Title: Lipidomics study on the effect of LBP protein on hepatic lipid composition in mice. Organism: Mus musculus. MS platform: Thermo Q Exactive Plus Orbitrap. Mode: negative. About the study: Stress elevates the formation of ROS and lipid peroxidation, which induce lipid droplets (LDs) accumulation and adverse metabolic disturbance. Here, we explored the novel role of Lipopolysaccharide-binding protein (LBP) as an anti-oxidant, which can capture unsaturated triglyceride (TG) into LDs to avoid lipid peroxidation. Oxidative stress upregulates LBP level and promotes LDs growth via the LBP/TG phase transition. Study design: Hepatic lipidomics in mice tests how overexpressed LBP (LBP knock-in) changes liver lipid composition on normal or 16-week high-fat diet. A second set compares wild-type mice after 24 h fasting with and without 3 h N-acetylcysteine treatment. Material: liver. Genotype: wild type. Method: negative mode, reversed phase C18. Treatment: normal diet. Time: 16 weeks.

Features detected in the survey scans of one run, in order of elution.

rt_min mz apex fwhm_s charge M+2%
17.31 297.205 4.7e4 300 - -
17.31 253.106 4.0e4 29 - -
17.31 269.138 3.9e4 72 - -
17.31 259.117 3.6e4 45 - -
17.31 239.058 3.5e4 7 - -
17.31 214.013 3.3e4 83 - -
17.34 215.024 7.0e4 257 - -
17.34 506.332 6.4e4 52 - -
17.34 231.869 5.7e4 46 - -
17.34 215.067 5.4e4 19 - -
17.34 243.195 5.4e4 34 - -
17.34 295.189 3.2e4 16 - -
17.36 229.872 1.5e5 105 - -
17.36 253.179 3.5e4 79 - -
17.38 469.018 3.7e4 31 - -
17.38 385.937 3.4e4 14 - -
17.40 575.860 3.2e4 42 - -
17.42 579.238 4.2e4 41 - -
17.42 570.834 3.9e4 31 - -
17.45 466.839 5.0e4 70 - -
17.45 391.894 3.8e4 23 - -
17.45 524.798 3.3e4 16 - -
17.45 526.851 3.2e4 18 - -
17.47 578.866 8.0e4 31 - -
17.47 568.837 5.2e4 52 - -
17.47 512.875 4.6e4 19 - -
17.47 571.865 3.8e4 19 - -
17.47 561.837 3.7e4 65 - -
17.47 636.824 3.2e4 22 - -
17.49 271.117 4.5e4 115 - -
17.49 323.907 4.3e4 75 - -
17.52 988.789 3.3e4 26 - -
17.54 919.706 1.5e5 20 1 38
17.54 586.685 1.4e5 16 - -
17.54 506.332 7.0e4 15 - -
17.56 377.708 1.6e5 9 - -
17.56 379.707 1.2e5 8 - -
17.56 443.299 8.4e4 11 - -
17.56 283.776 7.9e4 7 - -
17.56 248.055 4.3e4 216 - -
